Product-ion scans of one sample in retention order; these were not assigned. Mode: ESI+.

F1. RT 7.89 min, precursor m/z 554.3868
<peaks>
  554.3882 (100)
  551.3834 (5)
  551.3516 (3)
</peaks>

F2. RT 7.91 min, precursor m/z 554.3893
<peaks>
  554.3882 (100)
  552.3383 (3)
  551.3592 (5)
</peaks>

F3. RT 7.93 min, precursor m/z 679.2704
<peaks>
  677.4999 (62)
  366.1492 (23)
  365.1465 (100)
  338.1212 (8)
  337.1148 (58)
</peaks>

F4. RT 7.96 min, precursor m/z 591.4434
<peaks>
  589.4448 (39)
  413.3798 (5)
  412.3771 (31)
  411.3742 (100)
</peaks>

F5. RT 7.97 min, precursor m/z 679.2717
<peaks>
  677.4998 (66)
  366.1519 (24)
  365.1466 (100)
  338.1167 (8)
  337.1144 (47)
</peaks>

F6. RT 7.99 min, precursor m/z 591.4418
<peaks>
  589.4444 (25)
  413.3816 (5)
  412.3775 (29)
  411.3738 (100)
</peaks>

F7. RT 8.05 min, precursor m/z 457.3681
<peaks>
  457.3637 (100)
  455.3637 (72)
  440.3737 (6)
  439.3669 (16)
  438.3578 (5)
  437.3553 (8)
  422.3616 (20)
  421.3578 (56)
  369.3191 (4)
  219.1744 (3)
  215.1467 (7)
  149.1340 (4)
  149.0605 (4)
  133.1043 (4)
  131.0890 (5)
  121.1048 (4)
  109.1033 (3)
</peaks>

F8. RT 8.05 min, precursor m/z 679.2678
<peaks>
  677.4990 (42)
  366.1485 (24)
  365.1462 (100)
  338.1181 (11)
  337.1145 (49)
</peaks>

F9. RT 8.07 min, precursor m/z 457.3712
<peaks>
  455.3654 (100)
  440.3673 (13)
  439.3670 (32)
  437.3578 (19)
  422.3682 (25)
  421.3563 (71)
  403.3516 (11)
  273.2358 (13)
  191.1824 (12)
  189.1662 (11)
  149.0626 (16)
  81.0713 (12)
</peaks>

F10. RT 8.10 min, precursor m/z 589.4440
<peaks>
  589.4453 (100)
  587.4174 (4)
  412.3767 (20)
  411.3733 (88)
</peaks>

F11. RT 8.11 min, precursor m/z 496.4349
<peaks>
  494.5778 (40)
  494.3601 (73)
  493.3390 (100)
  441.2257 (66)
  365.2002 (51)
</peaks>

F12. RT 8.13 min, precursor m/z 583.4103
<peaks>
  583.4068 (100)
  580.3973 (4)
  484.3845 (2)
  483.3816 (2)
</peaks>

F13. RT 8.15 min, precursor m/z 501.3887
<peaks>
  501.3908 (100)
  499.3830 (2)
  499.2941 (2)
  498.2840 (4)
  442.2539 (2)
  261.1172 (2)
  105.0361 (2)
</peaks>

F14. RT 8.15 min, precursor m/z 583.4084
<peaks>
  583.4060 (100)
  581.4208 (2)
  580.3997 (3)
  483.3812 (3)
  267.1610 (3)
  117.0941 (2)
</peaks>

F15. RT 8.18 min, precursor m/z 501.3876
<peaks>
  501.3877 (100)
  499.3757 (4)
  498.2899 (2)
</peaks>

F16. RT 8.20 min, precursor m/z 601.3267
<peaks>
  601.3264 (100)
  546.2711 (4)
  545.2631 (15)
  528.2572 (3)
  527.2521 (13)
  502.2735 (1)
  501.2728 (4)
  500.2530 (3)
  499.2563 (9)
  472.1925 (2)
  471.1848 (8)
  445.2075 (2)
  443.1901 (4)
  427.1947 (1)
  316.1095 (4)
  315.1056 (33)
  260.0440 (1)
  259.0423 (14)
  215.0533 (1)
  179.0726 (11)
  177.0336 (2)
</peaks>

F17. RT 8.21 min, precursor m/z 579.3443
<peaks>
  449.2028 (6)
  393.1411 (5)
  375.1279 (5)
  319.0652 (15)
  293.1201 (4)
  281.0140 (4)
  264.0054 (10)
  263.0022 (100)
  244.9900 (21)
  237.0592 (8)
  235.0055 (34)
  219.0096 (11)
  216.9958 (8)
  199.0055 (9)
  191.0152 (4)
  180.9950 (53)
  162.9819 (6)
  152.9994 (6)
</peaks>

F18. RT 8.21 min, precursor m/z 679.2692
<peaks>
  366.1498 (26)
  365.1454 (100)
  338.1165 (12)
  337.1126 (45)
</peaks>

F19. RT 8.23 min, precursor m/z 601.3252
<peaks>
  601.3267 (100)
  546.2664 (4)
  545.2627 (16)
  528.2538 (5)
  527.2512 (17)
  501.2703 (6)
  500.2599 (3)
  499.2558 (10)
  472.1936 (2)
  471.1870 (9)
  445.2049 (2)
  443.1915 (4)
  427.1959 (2)
  397.1115 (2)
  316.1063 (5)
  315.1055 (38)
  260.0437 (2)
  259.0416 (18)
  215.0498 (2)
  197.0822 (2)
  179.0729 (11)
  177.0334 (3)
</peaks>

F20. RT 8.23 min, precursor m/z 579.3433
<peaks>
  449.2054 (5)
  393.1435 (6)
  375.1311 (5)
  337.0816 (5)
  319.0652 (13)
  293.1236 (4)
  264.0058 (9)
  263.0020 (100)
  244.9901 (16)
  237.0580 (9)
  235.0067 (37)
  219.0123 (7)
  216.9977 (6)
  199.0062 (9)
  180.9943 (44)
  162.9819 (6)
  152.9980 (7)
</peaks>

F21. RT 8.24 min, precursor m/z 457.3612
<peaks>
  457.3622 (100)
  199.0296 (10)
  153.0212 (4)
  149.0678 (7)
  121.1059 (4)
</peaks>

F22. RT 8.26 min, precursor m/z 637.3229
<peaks>
  637.3213 (44)
  583.2610 (5)
  582.2610 (33)
  581.2568 (100)
  526.1975 (8)
  525.1932 (28)
  469.1270 (6)
  394.0988 (4)
  393.0970 (31)
  337.0331 (19)
  147.1199 (7)
</peaks>

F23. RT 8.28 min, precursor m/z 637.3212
<peaks>
  637.3202 (36)
  583.2640 (6)
  582.2608 (31)
  581.2569 (100)
  526.1957 (9)
  525.1932 (34)
  469.1299 (6)
  394.0987 (6)
  393.0969 (35)
  337.0321 (28)
  147.1207 (7)
</peaks>

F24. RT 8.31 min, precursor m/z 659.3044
<peaks>
  659.3054 (100)
  657.4708 (6)
  136.0659 (3)
  47.0214 (3)
</peaks>

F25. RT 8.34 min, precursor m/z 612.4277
<peaks>
  612.4287 (100)
  609.4198 (5)
  609.3680 (3)
  337.1191 (2)
  283.2718 (2)
  269.1438 (2)
  117.0934 (2)
</peaks>

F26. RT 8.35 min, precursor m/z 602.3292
<peaks>
  602.3268 (85)
  563.3907 (10)
  546.2590 (10)
  545.2610 (55)
  528.2474 (12)
  527.2516 (42)
  505.3569 (13)
  502.2710 (6)
  501.2738 (16)
  500.2615 (8)
  499.2569 (39)
  489.1989 (6)
  472.1841 (6)
  471.1927 (26)
  447.3046 (10)
  445.2033 (5)
  443.1904 (9)
  427.3717 (6)
  411.3691 (7)
  369.1078 (6)
  365.1421 (15)
  316.1060 (11)
  315.1031 (100)
  313.2083 (5)
  277.0542 (6)
  259.0413 (45)
  241.0303 (6)
  233.0953 (6)
  215.0488 (9)
  213.0350 (6)
  180.0784 (7)
  179.0715 (46)
  177.0375 (7)
  159.0222 (6)
  157.1130 (6)
  117.0953 (16)
</peaks>

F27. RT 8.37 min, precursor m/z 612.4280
<peaks>
  612.4266 (100)
  609.9188 (1)
  609.4089 (2)
  609.3580 (1)
  447.3114 (2)
  337.1104 (3)
  315.1088 (2)
  157.1083 (2)
  117.0917 (2)
</peaks>

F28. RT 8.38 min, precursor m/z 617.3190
<peaks>
  617.3215 (100)
  615.4345 (9)
  614.4331 (9)
  613.9280 (15)
  613.4250 (5)
  561.2541 (11)
  558.0304 (37)
  543.2504 (5)
  540.0181 (99)
  539.9471 (5)
  494.0087 (4)
  487.1766 (5)
  477.9989 (31)
  476.0079 (13)
  457.9851 (7)
  455.9964 (15)
  415.9785 (11)
  413.9908 (9)
  411.9875 (4)
  393.9784 (14)
  389.1758 (11)
  353.9641 (7)
  351.1531 (7)
  337.1108 (8)
  333.1154 (5)
  331.9603 (10)
  317.1787 (6)
  315.1053 (29)
  275.0331 (4)
  270.0125 (4)
  269.9436 (5)
  269.1419 (14)
  259.0424 (15)
  179.0713 (7)
  177.0329 (5)
  174.0769 (6)
</peaks>

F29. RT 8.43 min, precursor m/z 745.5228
<peaks>
  745.5237 (100)
  743.4980 (2)
  337.1111 (5)
  292.2663 (2)
</peaks>

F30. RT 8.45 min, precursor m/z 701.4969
<peaks>
  701.4963 (100)
  365.1411 (3)
  310.2910 (2)
</peaks>

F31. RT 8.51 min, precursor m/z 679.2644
<peaks>
  367.1452 (5)
  366.1465 (18)
  365.1437 (100)
  338.1147 (11)
  337.1115 (46)
</peaks>

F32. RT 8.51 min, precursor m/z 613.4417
<peaks>
  613.4406 (100)
  611.9188 (32)
  611.4168 (44)
  611.3164 (3)
  337.1143 (2)
  317.1831 (5)
</peaks>

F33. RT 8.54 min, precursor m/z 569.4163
<peaks>
  569.4155 (100)
  567.8806 (4)
  567.3798 (4)
  368.3610 (15)
</peaks>

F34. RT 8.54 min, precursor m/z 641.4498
<peaks>
  641.4474 (100)
  639.4479 (3)
  639.3926 (3)
  338.1166 (3)
  337.1117 (4)
  325.2007 (7)
</peaks>

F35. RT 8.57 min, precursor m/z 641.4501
<peaks>
  641.4476 (100)
  639.4339 (2)
  639.3535 (2)
  337.1132 (3)
  325.2018 (3)
</peaks>

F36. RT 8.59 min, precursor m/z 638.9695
<peaks>
  637.4426 (57)
  563.3838 (36)
  389.2627 (41)
  337.1116 (100)
  325.2085 (81)
  175.1408 (40)
  157.1078 (57)
</peaks>

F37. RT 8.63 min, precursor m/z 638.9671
<peaks>
  637.4552 (76)
  636.4991 (57)
  635.4371 (49)
  337.1169 (74)
  325.2041 (100)
  149.0639 (48)
</peaks>

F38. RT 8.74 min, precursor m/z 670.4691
<peaks>
  670.4677 (100)
  668.4079 (3)
  667.5313 (11)
  667.4185 (6)
  337.1140 (3)
</peaks>

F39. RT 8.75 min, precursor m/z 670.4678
<peaks>
  670.4673 (100)
  668.5148 (2)
  668.4210 (3)
  667.5212 (3)
  667.4099 (4)
  337.1115 (3)
</peaks>

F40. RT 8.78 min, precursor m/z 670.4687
<peaks>
  670.4685 (100)
  668.5269 (1)
  668.4205 (2)
  667.5214 (2)
  667.4661 (1)
  667.4130 (4)
  505.3468 (1)
  447.3008 (1)
  117.0946 (2)
</peaks>

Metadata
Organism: Homo sapiens
Instrument: maXis
Preparation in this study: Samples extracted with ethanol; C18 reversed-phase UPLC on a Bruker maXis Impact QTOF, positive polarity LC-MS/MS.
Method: C18 RP-UPLC maXis Impact positive mode
Material: skin swab
Clinical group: healthy late preterm infant
Repository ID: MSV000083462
